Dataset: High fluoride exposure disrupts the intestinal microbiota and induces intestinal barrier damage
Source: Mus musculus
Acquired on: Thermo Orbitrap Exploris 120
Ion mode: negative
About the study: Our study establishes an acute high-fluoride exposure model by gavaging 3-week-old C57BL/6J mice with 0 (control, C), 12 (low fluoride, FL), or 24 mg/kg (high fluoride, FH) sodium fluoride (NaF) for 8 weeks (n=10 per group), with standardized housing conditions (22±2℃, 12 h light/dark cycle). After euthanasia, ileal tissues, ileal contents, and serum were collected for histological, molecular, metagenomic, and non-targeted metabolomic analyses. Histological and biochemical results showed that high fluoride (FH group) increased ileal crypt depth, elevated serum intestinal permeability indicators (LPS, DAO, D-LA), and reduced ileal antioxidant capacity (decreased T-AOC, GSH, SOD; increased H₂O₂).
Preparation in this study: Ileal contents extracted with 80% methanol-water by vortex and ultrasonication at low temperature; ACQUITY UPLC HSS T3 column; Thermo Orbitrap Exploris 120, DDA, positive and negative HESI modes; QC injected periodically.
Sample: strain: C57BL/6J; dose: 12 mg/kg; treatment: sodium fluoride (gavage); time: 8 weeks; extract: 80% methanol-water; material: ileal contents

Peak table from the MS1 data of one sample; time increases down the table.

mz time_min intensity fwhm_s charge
726.624 6.82 9.4e5 2 1
614.535 6.82 9.1e5 3 1
384.220 6.82 9.0e5 3 -
483.277 6.82 8.9e5 4 1
876.676 6.82 8.4e5 4 -
513.288 6.82 7.8e5 3 -
479.277 6.82 7.6e5 2 -
474.361 6.82 7.5e5 3 1
525.324 6.82 7.5e5 3 -
84.939 6.82 7.0e5 6 -
187.941 6.82 6.3e5 3 -
628.550 6.82 5.5e5 3 -
891.694 6.82 4.9e5 3 -
817.501 6.82 4.3e5 4 -
325.238 6.82 4.2e5 3 -
293.176 6.82 4.0e5 2 -
559.472 6.82 4.0e5 3 -
634.540 6.82 3.9e5 2 -
715.586 6.82 3.8e5 3 -
408.220 6.82 2.5e6 3 1
530.316 6.82 1.3e6 5 -
732.560 6.82 1.1e6 6 -
608.524 6.82 1.0e6 3 1
616.205 6.82 1.0e6 3 1
497.292 6.82 8.5e5 5 1
804.592 6.82 8.4e5 3 1
414.300 6.82 8.4e5 2 -
271.227 6.82 7.4e5 3 -
715.511 6.82 6.9e5 4 -
493.297 6.82 6.1e5 6 -
573.291 6.82 5.8e5 3 -
479.082 6.82 5.0e5 2 -
381.336 6.82 4.9e5 3 -
924.858 6.82 4.7e5 3 -
406.204 6.82 4.2e5 3 -
739.680 6.82 4.2e5 5 -
381.193 6.83 1.5e6 4 1
728.638 6.83 1.0e6 3 1
400.128 6.83 7.2e5 3 -
888.675 6.83 7.1e5 6 1
487.326 6.83 5.6e5 2 -
700.607 6.83 5.4e5 3 -
144.041 6.83 5.1e5 3 -
835.633 6.83 5.1e5 9 -
453.285 6.83 3.9e5 4 -
575.454 6.83 3.7e5 4 -
736.518 6.83 1.6e6 8 -
128.928 6.83 1.4e6 8 -
890.690 6.83 8.8e5 7 -
714.506 6.83 8.0e5 5 -
874.697 6.83 5.3e5 5 -
598.498 6.83 5.1e5 5 -
877.680 6.83 5.0e5 5 -
192.928 6.83 4.3e5 6 -
934.679 6.83 3.8e5 2 -
590.491 6.84 1.2e6 4 -
437.324 6.84 5.8e5 6 -
555.338 6.84 4.7e5 7 -
495.254 6.84 4.5e5 4 -
680.455 6.84 4.1e5 3 -
405.313 6.84 1.5e6 6 1
146.927 6.84 1.5e6 8 -
834.629 6.84 6.6e5 8 -
764.523 6.84 6.5e5 2 1
83.931 6.84 5.0e5 7 -
215.032 6.84 4.2e5 5 -
100.930 6.85 1.1e6 2 -
673.452 6.85 5.2e5 3 1
100.929 6.85 1.3e6 5 -
488.293 6.85 9.1e5 3 1
591.494 6.85 5.4e5 4 -
592.489 6.86 5.4e5 3 1
574.497 6.86 4.7e5 3 -
100.940 6.86 4.6e5 6 -
572.480 6.86 1.2e6 4 1
427.199 6.86 1.1e6 2 1
724.457 6.86 7.8e5 2 1
425.235 6.86 5.5e5 5 -
476.316 6.86 4.9e5 2 -
529.119 6.87 1.5e6 3 1
132.868 6.87 8.8e5 5 -
737.521 6.87 8.0e5 8 -
365.245 6.87 7.9e5 2 -
654.439 6.87 9.1e5 6 -
448.265 6.88 1.3e6 2 1
144.917 6.88 7.0e5 2 -
138.890 6.88 3.8e5 4 -
341.141 6.88 1.3e6 2 1
655.441 6.88 9.3e5 4 1
454.225 6.88 8.4e5 2 1
475.342 6.88 7.0e5 4 1
354.300 6.89 1.5e6 2 1
475.284 6.89 4.3e5 3 -
100.959 6.89 3.8e5 5 -
117.928 6.91 2.7e6 2 -
396.224 6.91 1.2e6 2 1
380.202 6.91 7.0e5 3 -
518.257 6.91 6.7e5 3 1
373.197 6.91 6.6e5 3 1
746.524 6.91 4.2e5 1 -
418.332 6.91 2.0e6 3 1
703.571 6.91 1.4e6 3 1
94.809 6.91 7.5e5 3 -
878.491 6.91 4.3e5 3 1
236.816 6.91 4.0e5 12 -
197.807 6.92 1.4e6 8 -
423.259 6.92 5.3e5 3 -
201.858 6.92 6.3e5 20 -
409.243 6.92 5.2e5 2 1
689.557 6.93 1.7e6 3 1
144.915 6.93 4.5e5 1 -
100.929 6.94 5.9e5 3 -
153.868 6.94 4.5e5 10 -
433.262 6.94 5.1e5 7 1
117.928 6.95 2.3e6 2 -
367.263 6.95 4.6e5 3 1
429.173 6.95 3.7e5 3 1
200.858 6.96 2.6e6 22 -
234.819 6.97 1.1e6 12 -
144.916 6.97 3.8e5 3 -
117.928 6.98 2.1e6 1 -
102.938 6.99 5.2e5 1 -
395.352 7.00 6.0e5 11 -
391.297 7.01 1.0e6 6 1
117.928 7.01 2.9e6 11 -
102.938 7.01 6.9e5 4 -
453.251 7.01 4.0e5 10 -
390.917 7.01 4.0e5 4 -
453.178 7.01 3.8e5 4 1
379.157 7.02 3.0e6 1 1
383.188 7.02 1.1e6 1 1
429.193 7.02 1.1e6 1 -
423.308 7.02 8.9e5 9 1
403.157 7.02 8.4e5 1 1
100.929 7.02 7.9e5 8 -
100.930 7.02 6.5e5 9 -
244.848 7.02 6.1e5 19 -
409.204 7.02 5.5e5 3 1
424.147 7.02 5.1e5 3 1
403.178 7.02 4.0e5 2 -
480.241 7.03 8.3e5 3 1
688.444 7.03 5.7e5 10 1
502.225 7.03 5.5e5 3 1
606.484 7.03 5.1e5 8 1
416.292 7.03 4.0e5 3 1
380.315 7.04 3.0e6 3 1
402.300 7.04 2.1e6 3 1
340.285 7.04 3.8e5 3 1
616.515 7.05 1.1e6 11 1
637.431 7.08 6.5e5 3 1
102.938 7.08 4.2e5 3 -
407.246 7.09 1.5e6 6 1
380.325 7.11 9.2e5 5 -
100.930 7.11 5.1e5 2 -
417.313 7.11 5.1e5 8 -
368.316 7.12 1.5e6 3 1
624.520 7.12 6.6e5 11 -
449.324 7.14 8.8e5 10 1
481.262 7.14 2.5e6 9 1
100.930 7.15 5.0e5 3 -
739.513 7.17 4.5e5 7 -
117.928 7.18 2.0e6 3 -
528.241 7.18 1.2e6 3 1
496.302 7.19 4.2e5 3 1
405.173 7.19 9.4e5 4 -
377.272 7.19 5.6e5 5 1
284.840 7.20 5.9e5 14 -
384.355 7.21 2.7e6 14 -
299.258 7.21 2.6e6 4 1
100.930 7.22 4.4e5 2 -
98.939 7.23 3.2e6 8 -
451.340 7.23 5.3e5 12 -
116.921 7.24 1.2e6 1 -
533.291 7.27 4.6e5 17 -
312.835 7.28 3.2e6 25 1
128.928 7.29 1.1e6 6 -
430.308 7.29 7.5e5 3 -
248.960 7.29 4.5e5 6 -
494.257 7.29 1.6e6 4 1
521.493 7.29 4.4e5 11 -
215.032 7.29 4.2e5 4 -
607.513 7.30 1.5e6 5 -
623.499 7.30 1.1e6 4 1
572.480 7.30 5.9e5 3 -
425.235 7.30 5.8e5 6 -
100.960 7.30 3.8e5 1 -
689.521 7.30 3.8e5 3 -
385.358 7.30 3.8e5 13 -
483.277 7.30 2.1e6 5 1
584.525 7.30 1.1e6 21 1
379.157 7.30 7.2e5 2 -
574.498 7.30 6.8e5 4 1
419.329 7.30 5.8e5 3 -
602.445 7.30 5.3e5 4 -
453.266 7.30 5.0e5 4 1
703.403 7.30 4.8e5 2 -
728.639 7.30 4.2e5 3 -
574.451 7.30 4.0e5 6 -
328.903 7.30 3.9e5 6 -
129.019 7.30 3.9e5 39 -
118.927 7.31 1.9e6 5 -
100.929 7.31 1.4e6 3 -
476.277 7.31 1.1e6 4 1
165.019 7.31 1.0e6 4 1
102.938 7.31 8.6e5 4 -
605.237 7.31 5.4e5 4 1
187.047 7.31 5.2e5 4 -
283.108 7.31 4.8e5 4 -
625.386 7.31 4.8e5 3 1
443.246 7.31 4.6e5 3 -
232.931 7.31 4.6e5 5 1
195.997 7.31 4.3e5 13 -
194.905 7.31 4.0e5 4 -
100.926 7.31 3.8e5 2 -
479.277 7.31 1.4e6 3 1
99.926 7.31 1.3e6 6 -
133.923 7.31 8.9e5 5 -
557.298 7.31 8.4e5 3 1
656.455 7.31 7.9e5 4 1
442.165 7.31 7.9e5 5 1
497.288 7.31 5.8e5 7 1
84.939 7.31 5.1e5 4 -
916.668 7.31 4.1e5 2 1
608.517 7.31 4.1e5 5 -
467.300 7.31 3.9e5 28 -
601.516 7.31 3.8e5 3 1
374.131 7.32 3.1e6 4 1
678.439 7.32 3.0e6 4 1
594.395 7.32 1.4e6 4 1
100.938 7.32 1.2e6 6 -
230.052 7.32 6.6e5 4 -
418.070 7.32 4.3e5 3 -
616.461 7.32 5.2e5 6 -
255.232 7.32 4.8e5 4 -
637.430 7.33 1.5e6 4 1
118.932 7.33 5.8e5 4 -
416.073 7.33 4.5e5 3 -
100.936 7.33 2.7e6 1 1
100.939 7.33 9.1e5 3 -
385.331 7.33 4.8e5 4 -
100.940 7.33 4.4e5 6 -
100.929 7.34 1.0e6 5 -
546.280 7.34 6.2e5 5 1
607.421 7.35 8.1e5 4 1
257.856 7.36 6.5e5 3 -
529.641 7.36 4.9e5 18 -
260.916 7.37 1.1e6 3 -
403.162 7.38 7.4e5 3 1
292.853 7.38 4.5e5 5 -
262.911 7.38 3.9e5 4 -
551.093 7.39 1.2e6 2 1
330.830 7.39 1.1e6 3 -
408.846 7.39 1.0e6 3 -
701.019 7.39 5.9e5 2 1
699.023 7.39 5.2e5 2 1
556.776 7.39 4.7e5 3 -
440.782 7.39 8.2e5 5 1
410.841 7.39 8.0e5 3 -
90.933 7.39 7.2e5 3 -
296.869 7.39 7.1e5 3 -
516.709 7.39 6.3e5 3 -
558.772 7.39 6.2e5 2 -
334.822 7.39 5.7e5 3 -
312.864 7.39 3.8e5 2 -
482.752 7.39 3.7e5 2 -
638.715 7.40 2.0e6 2 1
148.939 7.40 1.4e6 3 -
636.719 7.40 1.4e6 2 1
104.929 7.40 1.4e6 3 -
494.778 7.40 1.2e6 2 1
332.826 7.40 1.2e6 3 -
642.708 7.40 7.3e5 2 1
196.921 7.40 6.9e5 3 -
480.756 7.40 5.4e5 2 -
298.864 7.40 5.2e5 2 -
514.713 7.40 5.1e5 3 1
786.645 7.40 4.7e5 2 -
150.916 7.40 4.1e5 3 -
478.759 7.40 3.9e5 3 -
610.720 7.40 3.7e5 2 -
102.933 7.40 2.5e6 3 -
366.783 7.40 1.4e6 3 1
728.148 7.40 7.6e5 3 1
150.934 7.40 5.5e5 3 -
130.939 7.40 5.3e5 3 -
337.861 7.41 9.8e5 2 -
322.886 7.41 1.7e6 2 -
470.816 7.41 8.8e5 1 -
351.866 7.41 6.8e5 4 1
189.931 7.41 6.7e5 2 -
324.882 7.41 6.5e5 2 -
472.812 7.41 6.4e5 1 -
174.956 7.42 2.0e6 2 -
507.272 7.42 1.5e6 12 1
486.788 7.42 1.4e6 2 1
362.874 7.42 1.4e6 4 1
384.160 7.42 1.2e6 2 1
220.849 7.42 6.6e5 6 -
323.872 7.42 5.7e5 3 -
370.775 7.42 3.8e5 3 -
218.853 7.42 1.6e6 8 -
174.863 7.42 1.5e6 6 -
480.308 7.42 1.2e6 10 1
176.859 7.42 6.1e5 6 -
726.149 7.42 4.5e5 3 1
320.886 7.42 4.4e5 3 -
246.886 7.42 4.0e5 6 -
496.266 7.43 6.8e5 4 1
796.533 7.43 6.1e5 4 1
174.926 7.43 5.7e5 4 1
328.829 7.43 3.9e5 3 -
833.517 7.43 3.8e5 11 -
121.999 7.43 1.6e6 19 -
438.783 7.43 1.3e6 4 1
599.319 7.43 1.0e6 5 -
484.788 7.43 7.7e5 2 -
149.994 7.43 5.7e5 36 -
495.277 7.43 4.5e5 9 -
85.946 7.43 4.2e5 4 -
232.931 7.43 4.2e5 5 -
410.236 7.43 4.0e5 8 -
130.936 7.43 4.0e5 4 -
510.283 7.43 5.5e5 5 -
349.866 7.43 5.1e5 4 1
221.085 7.44 6.7e5 7 -
187.941 7.44 6.2e5 5 -
514.284 7.44 5.3e5 9 1
623.214 7.44 5.2e5 8 -
678.142 7.44 4.1e5 4 1
364.783 7.45 4.7e5 6 -
260.108 7.46 8.6e5 7 -
161.913 7.46 6.0e5 4 -
724.148 7.46 3.8e5 5 1
101.934 7.47 2.5e6 4 -
246.863 7.47 1.7e6 6 -
257.856 7.47 1.1e6 6 -
434.713 7.47 6.7e5 5 -
135.894 7.47 4.6e5 6 -
314.783 7.48 1.6e6 3 -
288.858 7.48 1.3e6 6 1
494.789 7.48 1.0e6 8 1
299.776 7.48 8.7e5 3 -
462.708 7.48 8.5e5 4 -
198.864 7.48 6.0e5 3 -
488.633 7.48 5.5e5 2 1
464.708 7.48 4.9e5 5 1
386.236 7.48 4.4e5 8 -
217.854 7.48 2.6e6 3 -
416.703 7.48 2.5e6 3 1
234.819 7.48 2.3e6 2 -
214.859 7.48 1.4e6 3 -
201.859 7.48 1.2e6 3 -
244.848 7.48 9.9e5 3 -
236.817 7.48 8.6e5 2 -
414.708 7.48 6.0e5 2 1
287.775 7.48 5.1e5 3 1
235.820 7.48 5.1e5 2 -
256.846 7.48 4.9e5 3 1
227.900 7.48 4.3e5 4 -
341.718 7.48 4.3e5 3 -
202.857 7.48 4.1e5 2 -
197.856 7.48 4.0e5 3 -
261.850 7.49 2.9e6 6 -
466.794 7.49 9.0e5 8 -
306.749 7.49 7.9e5 3 1
235.827 7.49 5.4e5 3 -
262.850 7.49 4.7e5 5 -
361.775 7.49 4.5e5 3 -
255.790 7.49 4.1e5 2 -
282.821 7.49 4.1e5 5 -
219.832 7.49 3.8e5 3 -
305.124 7.49 1.6e6 10 -
136.891 7.49 1.3e6 6 -
280.824 7.49 1.3e6 5 -
253.793 7.49 7.1e5 3 -
297.733 7.49 5.5e5 2 -
279.614 7.49 3.7e5 10 2
197.808 7.50 1.8e6 2 -
199.805 7.50 8.2e5 2 -
433.705 7.50 5.1e5 4 -
236.834 7.50 4.3e5 5 -
195.810 7.50 1.4e6 2 -
407.780 7.50 8.2e5 7 -
153.868 7.50 6.8e5 5 -
362.783 7.50 5.9e5 7 1
155.865 7.50 4.5e5 5 -
165.894 7.50 6.6e5 8 -
163.897 7.51 2.2e6 8 -
119.907 7.51 1.3e6 8 -
225.061 7.51 6.8e5 36 -
305.626 7.51 5.1e5 11 -
287.611 7.51 5.1e5 3 -
436.783 7.51 5.0e5 7 -
288.619 7.52 5.2e5 7 2
656.713 7.54 5.7e5 7 1
482.788 7.54 6.2e5 8 1
207.994 7.54 4.0e5 5 2
296.616 7.55 2.8e6 7 2
199.996 7.55 5.9e5 5 -
334.863 7.55 4.7e5 12 -
